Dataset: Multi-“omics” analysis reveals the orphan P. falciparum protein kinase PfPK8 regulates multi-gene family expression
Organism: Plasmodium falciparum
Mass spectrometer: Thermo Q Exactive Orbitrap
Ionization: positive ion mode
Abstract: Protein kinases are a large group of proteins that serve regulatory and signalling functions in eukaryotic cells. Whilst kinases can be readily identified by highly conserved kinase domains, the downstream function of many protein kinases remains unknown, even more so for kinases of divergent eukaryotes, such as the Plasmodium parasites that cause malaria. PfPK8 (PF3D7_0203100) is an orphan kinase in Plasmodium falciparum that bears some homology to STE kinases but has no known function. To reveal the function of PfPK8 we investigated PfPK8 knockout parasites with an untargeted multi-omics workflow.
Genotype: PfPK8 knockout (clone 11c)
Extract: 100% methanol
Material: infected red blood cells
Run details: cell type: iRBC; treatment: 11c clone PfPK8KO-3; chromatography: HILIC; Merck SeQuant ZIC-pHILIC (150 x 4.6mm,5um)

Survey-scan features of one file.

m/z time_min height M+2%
956.634 8.92 1.2e5 -
193.122 8.93 1.1e5 -
754.262 8.95 1.1e5 -
239.064 8.97 4.2e5 -
199.217 8.97 2.3e5 -
284.295 8.97 1.4e5 -
484.243 8.97 1.3e5 -
340.216 8.98 4.7e5 -
146.980 8.98 4.3e5 -
516.163 8.98 3.5e5 -
151.096 8.98 2.3e5 -
454.848 8.98 1.9e5 -
157.086 8.98 1.8e5 -
286.311 8.98 1.8e5 -
265.179 8.98 1.6e5 -
259.165 9.00 1.1e6 -
344.164 9.00 2.0e5 -
263.084 9.01 2.0e5 -
318.191 9.01 1.9e5 -
132.965 9.01 1.4e5 -
146.100 9.03 1.3e5 -
139.075 9.03 1.2e5 -
451.327 9.03 1.2e5 -
343.307 9.05 2.5e5 -
175.108 9.06 2.6e5 -
353.352 9.06 2.0e5 -
470.336 9.06 1.0e5 -
158.154 9.08 1.9e5 -
340.304 9.09 5.1e5 -
101.071 9.11 2.7e5 -
227.677 9.11 2.7e5 -
622.286 9.11 2.2e5 -
218.138 9.11 1.9e5 -
334.259 9.11 1.7e5 -
499.242 9.11 1.2e5 -
853.502 9.13 5.6e5 -
637.385 9.13 2.6e5 -
88.075 9.13 2.4e5 -
498.171 9.13 2.4e5 -
313.249 9.13 2.1e5 -
131.118 9.13 1.1e5 -
244.098 9.14 1.1e5 -
443.224 9.16 5.4e5 -
413.206 9.16 5.0e5 -
681.323 9.16 3.9e5 -
100.112 9.16 2.3e5 -
453.276 9.16 2.0e5 -
229.155 9.16 2.0e5 -
703.305 9.16 2.0e5 -
482.197 9.17 4.3e5 -
720.295 9.19 8.7e5 22
936.410 9.19 4.1e5 -
104.107 9.19 1.9e5 -
268.104 9.21 4.1e5 -
958.392 9.21 3.3e5 -
130.966 9.21 3.0e5 -
258.182 9.21 2.4e5 -
226.144 9.21 1.2e5 -
131.053 9.21 1.1e5 -
99.092 9.24 4.9e5 -
415.239 9.27 1.1e5 -
298.151 9.29 3.3e5 -
276.195 9.29 2.0e5 -
138.091 9.29 1.3e5 -
500.189 9.30 6.9e5 -
568.157 9.30 2.4e5 -
255.145 9.32 3.5e5 -
277.731 9.32 2.6e5 -
754.262 9.32 1.9e5 -
249.109 9.33 1.2e5 -
144.138 9.35 4.7e5 -
240.083 9.35 3.3e5 -
240.141 9.35 2.9e5 -
284.222 9.38 3.5e5 -
740.285 9.38 1.9e5 -
414.234 9.40 8.8e5 -
477.111 9.41 5.2e5 -
501.184 9.41 3.7e5 -
656.300 9.41 3.5e5 -
517.159 9.41 2.8e5 -
526.873 9.41 2.3e5 -
318.191 9.41 2.3e5 -
204.122 9.41 1.2e5 -
409.211 9.43 4.2e5 -
250.119 9.43 3.5e5 -
455.216 9.43 1.2e5 -
260.169 9.45 2.3e5 -
477.297 9.46 8.0e5 -
225.098 9.46 7.1e5 -
166.050 9.46 3.7e5 -
652.333 9.46 3.4e5 -
248.150 9.46 3.0e5 -
739.284 9.48 6.6e5 -
340.216 9.48 6.3e5 -
219.097 9.48 5.4e5 -
279.159 9.48 4.8e5 -
964.392 9.48 3.5e5 -
250.188 9.48 3.0e5 -
115.075 9.48 1.6e5 -
243.105 9.48 1.2e5 -
